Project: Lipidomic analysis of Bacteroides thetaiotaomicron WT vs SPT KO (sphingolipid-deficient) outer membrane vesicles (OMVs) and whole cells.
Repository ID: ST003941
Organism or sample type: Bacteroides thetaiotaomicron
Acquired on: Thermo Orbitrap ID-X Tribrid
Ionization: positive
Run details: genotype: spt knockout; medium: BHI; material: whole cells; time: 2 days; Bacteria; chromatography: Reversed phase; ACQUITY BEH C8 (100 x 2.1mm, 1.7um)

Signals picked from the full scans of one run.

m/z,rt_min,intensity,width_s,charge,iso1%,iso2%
344.316,4.19,6.5e4,3,-,-,-
318.300,4.19,5.1e4,2,-,-,-
377.267,4.19,4.7e4,2,-,-,-
358.332,4.20,1.1e5,4,1,21,-
300.290,4.20,8.7e4,4,-,-,-
269.248,4.20,7.9e4,2,-,-,-
371.222,4.21,7.2e4,3,1,34,-
443.205,4.21,5.2e4,2,-,-,-
237.221,4.21,4.2e4,3,-,-,-
314.305,4.22,1.3e5,7,1,23,-
329.211,4.22,1.3e5,2,1,20,-
291.253,4.22,1.2e5,2,-,-,-
241.216,4.22,5.1e4,3,-,-,-
352.306,4.23,1.4e5,3,1,16,-
484.385,4.23,1.4e5,3,1,28,-
396.332,4.23,1.1e5,3,-,-,-
736.357,4.23,8.6e4,3,2,104,-
379.306,4.23,6.8e4,3,-,-,-
296.295,4.23,5.0e4,3,-,-,-
259.167,4.23,4.9e4,2,-,-,-
735.038,4.23,4.2e4,3,-,-,-
563.091,4.23,1.5e5,3,1,25,-
443.178,4.23,1.5e5,2,1,21,-
440.358,4.23,1.4e5,3,1,26,-
426.262,4.23,1.2e5,4,1,18,-
528.411,4.23,1.1e5,3,1,33,-
605.080,4.23,8.8e4,3,1,22,-
410.167,4.23,7.8e4,2,-,-,-
753.276,4.23,7.6e4,2,1,49,-
572.437,4.23,7.3e4,3,1,27,-
315.174,4.23,6.8e4,2,-,-,-
363.311,4.23,6.6e4,2,-,-,-
429.369,4.23,6.3e4,2,1,31,-
616.463,4.23,6.1e4,4,1,30,-
437.128,4.23,5.6e4,3,-,-,-
337.156,4.23,5.3e4,2,-,-,-
815.246,4.23,4.9e4,2,-,-,-
487.231,4.23,4.9e4,2,-,-,-
767.292,4.23,4.6e4,2,-,-,-
255.279,4.24,2.4e5,2,1,15,-
383.157,4.24,2.0e5,2,1,15,-
487.105,4.24,1.8e5,3,1,21,-
433.133,4.24,1.8e5,3,1,18,-
501.121,4.24,1.5e5,3,1,24,-
451.144,4.24,1.4e5,2,1,15,-
401.167,4.24,1.3e5,2,1,22,-
685.288,4.24,1.3e5,2,1,34,-
680.333,4.24,1.3e5,2,1,37,-
330.210,4.24,1.1e5,2,-,-,-
669.323,4.24,1.1e5,2,1,49,-
513.114,4.24,9.8e4,2,1,25,-
527.130,4.24,9.7e4,2,1,24,-
591.064,4.24,9.3e4,3,-,-,-
549.076,4.24,9.2e4,3,1,24,-
433.193,4.24,8.3e4,2,-,-,-
429.289,4.24,7.9e4,2,-,-,-
691.305,4.24,7.7e4,2,1,47,-
667.050,4.24,7.7e4,3,1,18,-
577.107,4.24,7.6e4,3,-,-,-
425.135,4.24,7.5e4,3,-,-,-
717.314,4.24,7.5e4,2,-,-,-
380.337,4.24,6.4e4,2,-,-,-
569.108,4.24,6.4e4,3,-,-,-
555.093,4.24,6.0e4,4,-,-,-
599.062,4.24,5.8e4,3,-,-,-
585.047,4.24,5.7e4,3,-,-,-
460.294,4.24,5.4e4,2,-,-,-
829.262,4.24,4.7e4,2,-,-,-
647.341,4.24,4.3e4,2,-,-,-
356.280,4.25,1.3e5,2,-,-,-
492.317,4.25,7.2e4,3,-,-,-
301.216,4.25,5.8e4,3,-,-,-
495.104,4.25,5.6e4,2,-,-,-
653.034,4.25,4.3e4,3,-,-,-
268.263,4.25,2.2e5,2,1,21,-
279.279,4.25,1.9e5,2,1,21,-
497.272,4.25,1.2e5,3,1,27,-
369.125,4.25,8.8e4,3,-,-,-
427.305,4.25,4.7e4,2,-,-,-
576.411,4.26,1.9e5,5,1,36,-
424.363,4.26,9.6e4,3,1,25,-
311.219,4.26,6.5e4,2,-,-,-
345.189,4.26,5.5e4,7,-,-,-
504.320,4.26,5.4e4,3,-,-,-
404.337,4.26,4.9e4,3,-,-,-
256.906,4.27,4.8e4,3,-,-,-
199.169,4.27,1.4e5,2,-,-,-
287.222,4.27,1.1e5,2,-,-,-
304.248,4.27,8.9e4,2,-,-,-
353.266,4.27,7.1e4,2,-,-,-
468.390,4.28,9.7e4,2,-,-,-
400.306,4.29,1.9e5,2,-,-,-
242.949,4.29,1.6e5,226,-,-,-
282.905,4.29,1.5e5,4,-,-,-
609.380,4.29,1.4e5,3,-,-,-
653.406,4.29,1.0e5,3,2,119,-
262.217,4.29,1.0e5,3,-,-,-
458.347,4.29,9.9e4,3,-,-,-
260.959,4.29,9.5e4,5,-,-,-
512.416,4.29,8.0e4,3,-,-,-
675.419,4.29,7.6e4,3,-,-,-
454.851,4.29,7.6e4,12,-,-,-
518.854,4.29,6.1e4,8,-,-,-
296.921,4.30,2.5e5,223,-,-,-
400.879,4.30,2.5e5,11,-,-,-
587.366,4.30,2.4e5,2,2,90,-
312.326,4.30,2.2e5,2,-,-,-
310.936,4.30,2.1e5,11,-,-,-
487.185,4.30,1.8e5,2,-,-,-
482.882,4.30,1.7e5,11,-,-,-
620.437,4.30,1.7e5,2,1,40,-
352.319,4.30,1.7e5,2,-,-,-
324.893,4.30,1.6e5,2,-,-,-
631.393,4.30,1.5e5,2,2,61,-
434.275,4.30,1.4e5,2,-,-,-
779.376,4.30,1.4e5,2,-,-,-
488.899,4.30,1.3e5,2,-,-,-
555.173,4.30,1.3e5,2,-,-,-
302.938,4.30,1.2e5,8,-,-,-
378.924,4.30,1.2e5,2,-,-,-
332.213,4.30,1.2e5,2,-,-,-
318.876,4.30,1.1e5,2,-,-,-
664.463,4.30,1.1e5,3,-,-,-
533.388,4.30,1.1e5,5,-,-,-
246.944,4.30,1.0e5,5,-,-,-
556.405,4.30,1.0e5,2,-,-,-
256.965,4.30,9.5e4,3,-,-,-
284.937,4.30,8.5e4,3,-,-,-
476.866,4.30,6.8e4,3,-,-,-
414.895,4.31,2.5e5,5,-,-,-
352.925,4.31,1.8e5,3,-,-,-
406.897,4.31,1.7e5,5,-,-,-
399.286,4.31,1.5e5,3,-,-,-
328.476,4.31,1.5e5,2,-,-,-
556.442,4.31,1.4e5,3,-,-,-
298.311,4.31,1.2e5,2,-,-,-
439.278,4.31,1.2e5,2,-,-,-
590.426,4.31,1.1e5,3,-,-,-
234.950,4.31,1.1e5,2,-,-,-
383.280,4.31,1.0e5,3,-,-,-
372.347,4.31,9.4e4,3,-,-,-
432.895,4.31,9.1e4,3,-,-,-
324.952,4.31,8.1e4,5,-,-,-
478.839,4.31,7.5e4,3,-,-,-
708.489,4.31,6.9e4,5,-,-,-
428.852,4.31,6.6e4,4,-,-,-
546.400,4.31,2.0e5,3,-,-,-
502.374,4.31,2.0e5,3,-,-,-
310.310,4.31,1.8e5,5,-,-,-
1068.646,4.31,1.2e5,2,-,-,-
609.881,4.31,1.2e5,3,-,-,-
343.211,4.31,7.8e4,2,-,-,-
394.329,4.31,6.9e4,2,-,-,-
446.911,4.31,6.8e4,4,-,-,-
312.253,4.31,6.7e4,3,-,-,-
566.858,4.31,5.4e4,4,-,-,-
600.431,4.31,5.0e4,3,-,-,-
499.314,4.32,2.3e5,3,2,89,-
980.594,4.32,1.9e5,2,1,73,-
477.301,4.32,1.8e5,3,-,-,-
1025.624,4.32,1.0e5,1,-,-,-
426.262,4.33,1.6e5,2,-,-,-
455.288,4.33,8.9e4,2,2,62,-
297.046,4.33,7.7e4,2,-,-,-
380.301,4.33,4.6e4,2,-,-,-
849.634,4.33,4.5e4,4,-,-,-
541.277,4.34,4.9e4,3,-,-,-
390.285,4.34,1.6e5,3,1,23,-
395.241,4.34,1.1e5,2,1,23,-
302.269,4.34,5.2e4,3,-,-,-
672.411,4.35,2.0e5,3,1,38,10
628.385,4.35,1.4e5,3,1,43,-
584.358,4.35,1.0e5,3,1,37,-
339.157,4.35,7.9e4,2,-,-,-
324.251,4.35,7.5e4,5,-,-,-
401.128,4.35,6.7e4,3,-,-,-
540.332,4.35,6.0e4,3,1,44,-
365.167,4.35,5.9e4,2,-,-,-
527.305,4.37,1.2e5,2,1,29,-
321.204,4.37,8.5e4,10,1,19,-
484.267,4.37,7.1e4,3,-,-,-
822.394,4.38,6.0e4,3,2,56,-
259.165,4.38,5.4e4,2,-,-,-
428.301,4.38,1.0e5,3,1,29,-
267.229,4.38,7.1e4,2,-,-,-
438.343,4.38,4.8e4,2,-,-,-
472.327,4.40,2.4e5,3,1,26,-
520.312,4.40,1.3e5,2,1,23,-
392.314,4.40,6.7e4,3,-,-,-
281.211,4.40,6.5e4,8,-,-,-
462.259,4.40,5.3e4,3,-,-,-
560.380,4.40,2.5e5,3,1,32,-
299.258,4.40,1.5e5,3,1,20,-
525.267,4.40,8.0e4,3,1,34,-
281.295,4.40,6.9e4,3,-,-,-
736.485,4.40,5.2e4,3,1,34,-
331.173,4.40,4.5e4,8,-,-,-
604.406,4.41,2.4e5,3,1,32,8
648.432,4.41,1.7e5,3,1,34,9
692.458,4.41,9.9e4,3,1,33,-
